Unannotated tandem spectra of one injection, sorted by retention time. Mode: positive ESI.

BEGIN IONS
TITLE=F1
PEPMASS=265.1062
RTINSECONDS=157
102.080 7
105.045 6
118.921 7
119.022 11
121.061 10
134.036 7
153.092 8
155.109 8
156.954 5
159.083 6
160.998 6
169.996 7
172.941 6
179.006 6
183.028 7
198.071 11
199.075 7
199.145 6
200.041 7
203.138 6
205.081 7
210.125 5
214.048 7
215.091 5
217.107 5
221.115 14
227.181 9
241.097 12
242.038 8
247.019 7
265.106 100
END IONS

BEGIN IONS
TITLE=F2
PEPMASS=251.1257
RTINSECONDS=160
99.039 5
121.024 4
127.066 5
137.055 7
145.101 4
149.060 7
151.020 6
169.080 4
172.113 6
174.092 5
186.095 7
187.033 11
190.065 7
190.108 4
191.082 6
192.022 7
205.062 6
206.031 6
206.094 4
211.080 9
217.077 4
219.014 5
230.988 5
234.146 5
235.161 8
248.021 7
251.123 100
END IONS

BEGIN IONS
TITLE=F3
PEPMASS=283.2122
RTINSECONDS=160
95.088 2
98.067 2
105.906 2
112.086 61
113.091 2
121.028 4
123.079 2
125.095 2
127.106 1
138.067 2
141.092 2
156.012 4
163.080 3
183.102 2
184.112 2
189.094 2
207.094 2
209.088 2
213.133 2
214.931 1
215.020 2
223.098 1
225.114 2
225.151 1
229.989 2
231.937 2
239.058 2
247.102 3
247.256 2
258.049 1
263.125 1
265.139 5
266.188 2
267.072 3
271.087 2
283.213 100
END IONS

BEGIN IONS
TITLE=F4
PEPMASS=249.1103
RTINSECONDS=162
81.071 6
117.068 5
127.111 7
129.072 6
131.085 10
142.060 6
144.061 7
145.065 6
146.038 6
155.060 8
156.062 9
159.080 5
161.058 6
168.083 6
169.060 7
174.070 5
175.039 5
181.073 5
189.092 5
191.098 7
199.074 12
201.086 8
212.089 5
215.023 5
216.087 7
216.969 6
221.118 9
224.998 6
228.118 5
229.091 6
231.103 6
232.100 12
235.125 8
237.058 8
241.166 9
249.112 100
END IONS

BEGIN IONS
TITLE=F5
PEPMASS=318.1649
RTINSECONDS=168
80.059 8
86.062 8
91.063 8
95.055 9
97.036 8
101.057 6
149.060 94
150.061 68
150.092 7
151.032 8
155.112 7
173.077 8
174.103 7
182.066 6
183.079 6
189.045 6
197.095 8
198.072 6
199.121 8
203.094 7
205.842 9
210.081 6
211.083 7
215.060 6
222.043 9
224.102 9
240.060 11
257.112 7
271.085 8
285.901 9
300.160 7
301.141 7
305.057 8
316.159 26
316.659 11
318.168 100
END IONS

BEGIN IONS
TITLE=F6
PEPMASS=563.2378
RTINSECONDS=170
171.035 3
207.058 2
209.046 8
227.060 28
228.064 2
245.071 44
246.075 4
263.080 50
264.086 6
267.156 2
285.135 5
301.096 31
302.100 8
305.141 2
319.106 100
320.111 15
321.103 2
337.109 2
563.239 98
END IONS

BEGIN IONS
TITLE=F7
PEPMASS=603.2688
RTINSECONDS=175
209.048 5
227.060 18
245.071 35
246.074 4
263.081 41
264.083 5
281.092 3
415.164 100
416.168 21
417.170 4
433.176 5
END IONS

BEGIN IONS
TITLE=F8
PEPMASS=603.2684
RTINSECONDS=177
209.049 4
227.059 15
245.069 31
246.072 3
263.081 37
264.083 4
281.090 3
415.164 100
416.169 22
417.170 4
433.177 5
END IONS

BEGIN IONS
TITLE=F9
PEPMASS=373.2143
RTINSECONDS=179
83.083 11
89.060 95
90.064 15
95.089 12
109.063 11
133.087 100
139.078 12
144.079 71
147.049 11
149.059 34
151.150 12
166.091 69
175.078 15
175.099 17
176.151 11
177.108 20
178.117 14
188.102 38
197.098 10
199.127 29
201.074 11
209.085 10
211.170 49
212.174 17
217.093 10
224.065 12
231.044 11
232.128 12
259.092 10
263.090 11
264.141 10
268.090 19
283.174 10
317.171 15
325.158 11
331.139 12
END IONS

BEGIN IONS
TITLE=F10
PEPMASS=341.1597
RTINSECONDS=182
105.034 11
115.055 3
127.037 5
139.040 2
153.057 6
155.036 17
163.076 36
164.072 3
167.070 6
169.049 100
170.058 73
171.063 8
172.133 3
182.082 4
207.070 3
209.079 2
231.097 2
245.115 5
264.114 3
281.049 2
283.177 2
291.125 9
291.196 3
303.158 3
303.204 2
305.130 3
321.185 2
323.154 3
339.113 12
339.177 3
339.229 8
341.156 54
END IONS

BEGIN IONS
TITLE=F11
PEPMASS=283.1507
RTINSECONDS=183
81.962 5
95.050 6
99.083 5
105.036 7
107.087 6
113.054 5
114.058 6
115.053 5
121.105 7
137.094 5
145.049 5
146.100 5
165.068 5
165.092 4
167.150 7
171.032 5
171.115 7
171.141 6
187.113 8
192.137 7
203.058 5
219.135 5
223.005 5
226.928 6
245.106 5
246.159 5
247.061 8
253.043 4
254.137 6
259.086 9
262.103 6
264.169 7
265.167 6
267.143 6
281.151 8
283.153 100
END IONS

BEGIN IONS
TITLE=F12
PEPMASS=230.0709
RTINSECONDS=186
77.037 4
81.068 2
90.909 2
95.050 3
105.034 76
106.036 8
117.001 2
119.005 2
145.015 2
149.060 19
149.092 2
150.032 2
150.063 16
160.992 8
163.027 12
179.003 17
180.003 2
181.039 11
196.979 2
197.012 44
198.013 2
207.059 10
212.099 7
215.023 39
216.026 5
225.064 11
230.071 100
END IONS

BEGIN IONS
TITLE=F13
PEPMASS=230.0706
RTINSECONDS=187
77.037 1
95.053 2
105.034 46
106.037 6
117.001 2
145.016 2
149.059 15
150.062 14
151.062 2
155.020 1
160.992 5
163.028 8
179.002 12
181.040 4
197.012 22
198.015 2
207.056 5
211.094 2
212.098 4
215.022 35
216.030 2
225.066 6
230.071 100
END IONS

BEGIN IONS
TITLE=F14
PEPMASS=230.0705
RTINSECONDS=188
89.058 3
95.048 7
105.033 79
105.066 3
106.038 5
119.005 3
130.068 3
138.016 3
146.996 4
148.922 3
149.059 23
150.063 32
160.989 13
163.028 7
171.137 3
176.868 6
179.003 12
180.000 4
181.038 24
197.012 23
207.054 8
211.090 4
211.127 3
212.080 3
212.106 11
215.023 36
216.027 4
221.080 4
225.065 9
230.070 100
END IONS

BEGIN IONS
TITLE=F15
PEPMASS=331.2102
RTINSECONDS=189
83.085 3
95.085 5
105.033 10
107.051 4
127.113 3
129.051 3
130.065 3
130.156 3
138.047 3
139.109 2
149.061 100
149.096 3
156.076 4
171.123 3
179.001 4
181.046 4
184.104 3
191.182 2
199.123 2
203.090 5
223.027 4
231.135 2
233.075 4
247.089 3
257.069 3
257.994 3
284.218 3
285.103 3
286.081 3
294.206 3
297.152 3
297.216 2
302.053 6
311.175 3
329.197 14
331.210 93
END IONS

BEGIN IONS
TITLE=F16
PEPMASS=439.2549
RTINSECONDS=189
89.059 33
90.065 6
127.076 8
133.083 16
139.118 3
166.089 27
167.097 5
177.112 11
187.103 4
188.103 15
199.123 14
210.118 6
211.106 3
218.060 4
219.120 4
221.135 5
231.122 3
232.131 6
233.079 100
238.996 5
239.148 4
243.153 6
254.145 3
265.181 3
276.156 7
285.005 4
288.118 5
323.123 5
334.095 7
348.104 4
373.245 3
428.261 5
436.842 4
437.124 4
437.159 7
437.252 12
END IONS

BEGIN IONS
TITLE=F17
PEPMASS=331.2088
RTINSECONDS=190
105.033 7
108.100 3
149.060 100
150.061 6
151.041 4
172.143 3
178.118 2
179.188 2
197.099 2
221.048 2
230.079 5
247.077 2
247.182 3
282.085 2
285.106 2
286.074 4
315.119 2
329.186 5
331.209 75
END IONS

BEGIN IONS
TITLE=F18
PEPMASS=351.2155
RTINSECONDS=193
95.084 4
97.093 3
98.978 5
109.025 3
114.101 5
153.974 4
190.096 4
209.035 4
219.160 5
219.185 3
235.090 6
238.166 4
247.092 4
254.110 5
270.086 4
277.215 3
279.093 4
279.128 5
289.134 4
293.133 4
301.890 4
312.088 4
316.128 3
317.222 6
328.197 5
331.045 4
333.159 5
333.208 13
335.231 15
336.185 3
336.240 3
339.167 5
344.109 4
349.162 9
349.201 19
351.212 100
END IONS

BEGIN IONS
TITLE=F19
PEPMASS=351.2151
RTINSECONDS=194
96.042 8
105.034 8
128.109 8
137.991 9
141.091 14
149.100 9
165.092 16
167.029 9
177.106 10
184.106 10
188.983 12
191.067 9
205.096 15
208.120 8
214.801 9
217.075 8
224.832 9
235.091 19
247.096 9
250.172 8
253.172 9
277.102 13
279.059 9
282.981 8
293.144 18
297.948 10
313.088 8
325.047 11
330.176 8
333.190 13
335.190 8
335.233 16
349.119 14
349.158 24
349.186 24
351.212 100
END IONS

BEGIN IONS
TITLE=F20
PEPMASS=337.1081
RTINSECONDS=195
150.062 1
151.072 1
172.956 1
177.109 1
204.051 1
229.139 1
237.156 1
238.039 1
242.109 1
251.065 1
257.130 1
283.216 1
285.060 1
299.170 1
319.190 1
334.808 1
334.849 1
335.114 1
335.182 11
337.104 100
END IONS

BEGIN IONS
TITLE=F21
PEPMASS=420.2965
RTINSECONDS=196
81.034 3
137.095 3
138.133 5
140.139 4
142.123 8
153.095 3
157.104 4
161.058 3
163.042 4
173.088 4
179.020 4
181.047 3
183.100 3
184.139 4
187.039 5
200.933 4
210.133 4
213.163 4
225.043 4
229.144 5
233.056 4
233.084 5
233.122 4
243.122 4
255.100 4
257.201 5
268.173 4
285.170 7
306.196 6
307.107 4
342.132 4
364.177 5
399.157 4
402.659 4
418.287 6
420.296 100
END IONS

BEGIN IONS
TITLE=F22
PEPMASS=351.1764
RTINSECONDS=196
105.072 4
161.049 3
165.091 4
173.119 3
179.069 3
179.155 3
181.058 3
183.059 4
196.100 4
196.990 3
209.076 4
235.094 40
236.096 14
236.123 4
242.112 4
243.059 4
246.149 4
249.106 3
251.024 4
252.125 4
263.062 3
270.074 4
271.134 3
277.106 4
293.129 10
315.154 3
317.225 5
329.135 4
332.223 8
333.211 10
335.177 6
341.088 4
349.090 4
349.166 10
349.206 16
351.180 100
END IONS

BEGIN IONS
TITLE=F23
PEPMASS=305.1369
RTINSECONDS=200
79.053 6
109.101 8
110.107 4
120.083 6
126.121 5
130.043 7
138.061 4
143.108 6
154.938 6
158.999 7
159.086 6
165.080 4
171.012 4
173.139 5
191.993 6
193.045 6
197.015 7
198.045 4
204.154 6
206.057 6
214.146 7
215.118 5
224.879 6
226.060 6
227.797 6
234.035 5
241.079 5
245.072 4
259.172 5
260.115 5
285.116 8
286.070 5
286.289 8
289.101 6
294.073 5
305.135 100
END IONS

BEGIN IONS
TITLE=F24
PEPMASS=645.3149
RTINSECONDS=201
145.085 3
149.061 7
151.040 10
167.042 6
181.047 3
185.050 6
197.046 3
203.060 3
223.065 6
227.079 2
241.076 7
247.179 3
253.119 3
259.086 30
260.090 6
277.098 59
278.101 9
295.085 3
307.144 3
327.124 3
335.182 4
337.105 5
365.131 3
370.105 2
383.677 2
401.183 3
417.089 3
417.152 3
443.196 100
444.199 33
445.128 6
445.196 6
461.213 4
642.329 4
642.364 4
643.287 3
END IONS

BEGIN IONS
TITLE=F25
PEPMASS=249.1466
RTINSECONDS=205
105.034 6
123.038 7
139.108 8
158.069 5
161.144 10
163.072 10
164.062 5
171.032 5
177.047 7
179.084 9
190.999 5
206.066 10
207.125 6
211.084 8
231.964 6
237.116 8
245.140 6
249.144 100
END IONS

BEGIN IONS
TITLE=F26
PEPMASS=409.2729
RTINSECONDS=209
80.056 3
87.068 3
93.068 3
141.091 3
149.063 3
153.053 3
159.088 3
164.078 3
169.091 4
183.100 3
191.155 35
193.078 4
198.101 3
199.073 4
215.121 5
219.150 33
220.155 6
229.069 3
234.874 4
237.160 84
238.164 15
251.130 5
267.155 3
300.082 3
311.114 3
320.172 4
329.141 5
333.164 4
350.147 4
356.153 4
374.878 4
381.042 3
384.732 3
391.191 3
407.211 38
409.270 100
END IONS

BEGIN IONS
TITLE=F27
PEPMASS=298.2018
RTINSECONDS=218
83.049 5
99.080 12
101.068 8
109.067 8
127.115 7
135.045 6
149.022 5
149.883 7
153.019 5
163.070 7
163.105 9
164.081 5
169.123 4
172.138 15
173.117 5
173.136 5
177.131 5
184.098 5
185.022 6
191.065 6
191.108 5
192.110 7
203.095 5
212.090 7
215.038 6
240.140 6
249.042 5
251.107 5
257.247 8
261.129 6
263.170 6
265.092 6
275.038 5
283.108 5
296.210 5
298.204 100
END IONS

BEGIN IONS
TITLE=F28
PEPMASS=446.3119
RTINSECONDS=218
128.071 16
137.097 7
142.090 18
148.081 7
149.059 15
151.081 9
153.094 7
160.098 27
167.068 16
204.114 8
227.133 9
229.145 14
233.083 10
234.083 10
242.175 9
243.129 7
245.140 11
251.121 8
279.120 9
287.124 9
332.203 10
345.177 9
360.071 7
391.214 9
411.204 9
426.861 10
427.241 8
427.279 8
429.161 10
429.198 10
430.226 9
430.331 98
431.237 12
431.334 26
434.140 9
446.314 100
END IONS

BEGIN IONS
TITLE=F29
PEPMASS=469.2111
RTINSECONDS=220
95.050 26
105.035 24
142.950 26
143.071 26
158.080 27
180.102 24
181.058 29
191.071 24
246.148 39
261.116 27
261.169 23
277.132 31
280.203 38
283.160 29
306.147 26
335.198 26
345.131 26
351.189 36
361.121 28
363.209 27
370.096 24
370.855 32
383.164 27
383.669 29
387.386 27
413.213 24
413.313 29
421.224 25
423.277 26
443.288 34
448.262 26
450.199 25
466.261 54
467.207 69
467.247 100
467.294 76
END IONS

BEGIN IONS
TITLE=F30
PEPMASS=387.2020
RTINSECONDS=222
81.070 5
83.088 10
105.948 6
109.066 12
123.080 7
124.085 6
141.072 7
151.107 5
153.053 9
163.069 6
169.100 6
182.136 8
183.030 6
191.063 12
203.073 6
213.106 6
217.115 6
225.109 7
228.173 6
229.111 7
274.081 8
275.197 7
280.150 6
286.198 8
288.707 5
301.177 6
319.119 5
323.091 9
349.205 8
351.234 9
357.128 9
368.234 6
370.076 6
385.152 13
385.221 18
387.203 100
END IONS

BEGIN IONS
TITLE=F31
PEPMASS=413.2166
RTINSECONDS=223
127.076 10
135.078 8
140.062 9
147.113 8
149.059 21
149.099 11
151.113 7
152.056 9
153.095 7
155.974 7
169.012 7
197.077 8
230.291 7
231.183 9
239.035 7
239.122 7
256.965 7
289.148 9
290.112 8
299.173 8
307.132 10
322.790 9
334.088 7
334.179 11
341.232 7
353.184 7
361.211 8
367.166 9
377.232 8
381.271 7
391.085 8
395.254 10
411.169 24
411.227 17
411.278 12
413.218 100
END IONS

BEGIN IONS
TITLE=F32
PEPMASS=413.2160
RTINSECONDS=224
83.088 6
95.050 14
107.083 6
124.071 6
149.057 11
149.103 8
151.096 8
153.088 6
156.948 6
165.068 5
167.064 9
167.103 6
183.102 6
203.130 6
206.162 7
211.088 6
241.153 6
245.143 6
269.105 7
270.140 6
271.161 6
281.205 7
311.082 6
326.082 5
333.238 5
335.134 7
375.254 6
393.232 9
396.292 7
397.217 12
399.166 6
411.162 37
411.202 18
411.313 7
411.341 6
413.214 100
END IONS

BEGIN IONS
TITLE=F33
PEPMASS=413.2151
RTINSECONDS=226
95.050 3
99.036 3
125.024 3
125.095 6
125.115 3
127.114 2
149.058 4
149.098 2
157.090 3
171.123 2
185.059 2
202.017 3
203.091 4
209.037 2
211.068 2
223.142 4
227.120 3
236.101 3
240.108 3
247.092 4
250.079 8
265.184 3
271.079 3
298.145 2
300.204 3
319.133 2
335.108 3
354.032 3
359.223 4
366.008 2
373.162 2
393.247 2
397.175 3
411.199 16
411.270 3
413.215 100
END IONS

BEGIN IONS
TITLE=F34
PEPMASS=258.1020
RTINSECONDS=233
96.090 4
98.069 5
105.036 22
106.040 12
111.042 5
112.988 11
129.073 6
133.014 4
142.094 6
150.982 4
151.006 5
163.075 28
164.055 6
164.078 38
167.098 6
179.002 14
181.013 4
181.131 5
197.011 17
209.050 6
209.199 8
214.213 3
215.024 26
215.151 6
217.020 5
222.122 4
230.245 3
233.032 5
237.040 4
239.128 13
239.157 5
243.052 4
245.053 4
249.091 5
258.103 100
END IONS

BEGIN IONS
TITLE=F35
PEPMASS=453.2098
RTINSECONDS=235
109.103 5
134.050 5
156.081 6
173.081 5
182.111 5
193.129 5
204.107 5
207.021 5
209.079 18
213.972 6
215.144 5
225.108 6
242.999 5
245.059 7
245.140 8
251.138 5
260.118 5
265.109 5
282.129 5
294.049 6
307.341 6
309.165 7
319.124 8
322.990 5
334.092 6
335.191 7
341.098 5
393.222 6
432.146 5
433.256 13
433.689 6
434.035 5
450.233 8
451.222 29
451.268 53
453.209 100
END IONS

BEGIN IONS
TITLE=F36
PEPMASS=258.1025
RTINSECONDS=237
95.028 3
97.060 3
105.033 41
106.038 5
109.090 4
117.001 6
123.043 3
136.070 10
145.072 6
149.049 4
154.080 11
155.089 4
157.055 5
160.994 9
163.048 4
163.075 42
164.079 31
175.059 4
179.001 48
186.072 4
191.064 6
194.087 5
195.144 5
196.809 6
197.013 66
197.060 5
197.084 30
198.066 5
205.786 5
206.088 20
209.063 7
215.023 73
233.036 6
239.137 4
240.130 21
258.103 100
END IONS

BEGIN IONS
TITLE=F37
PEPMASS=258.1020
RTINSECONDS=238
103.081 5
105.035 24
106.039 8
115.005 4
118.094 3
122.979 8
125.098 4
154.075 3
160.991 10
161.065 4
163.076 33
164.080 20
172.035 4
173.054 4
179.003 20
189.038 4
193.121 5
194.092 4
197.013 60
197.084 12
197.245 5
206.089 7
211.009 5
215.020 53
217.024 4
218.069 9
219.035 4
239.162 5
240.131 7
249.050 3
256.051 4
258.103 100
END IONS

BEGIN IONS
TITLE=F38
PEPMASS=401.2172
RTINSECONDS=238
97.104 6
111.079 10
125.095 19
129.092 5
141.019 5
149.058 9
163.100 5
169.089 10
171.100 8
175.099 16
185.079 8
185.114 6
186.055 6
189.117 15
213.113 19
215.027 11
215.088 7
217.150 7
226.115 7
227.130 25
245.144 6
247.089 5
249.185 6
251.120 5
253.080 6
258.104 7
293.209 10
296.090 9
303.149 6
351.224 6
383.199 6
387.247 14
399.079 7
399.202 11
399.255 12
401.215 100
END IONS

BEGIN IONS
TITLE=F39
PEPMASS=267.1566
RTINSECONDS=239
81.068 3
83.086 3
121.101 3
191.140 4
207.126 3
226.099 3
230.149 3
231.212 2
239.080 4
245.045 3
245.220 2
247.087 2
265.134 2
267.156 100
END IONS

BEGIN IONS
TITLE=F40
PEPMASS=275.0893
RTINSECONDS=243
83.051 3
97.064 6
97.101 2
105.035 2
113.097 3
138.966 4
149.061 2
155.106 2
157.074 3
158.010 2
177.091 3
181.100 3
195.098 3
215.026 4
221.120 3
227.101 5
227.127 6
229.146 3
233.027 2
239.123 3
247.087 3
249.223 2
254.124 4
256.195 2
258.136 5
260.199 2
263.121 3
275.091 100
END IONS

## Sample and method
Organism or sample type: Homo sapiens
Mass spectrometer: maXis
Material: feces
Title: Danone fermentation study
Repository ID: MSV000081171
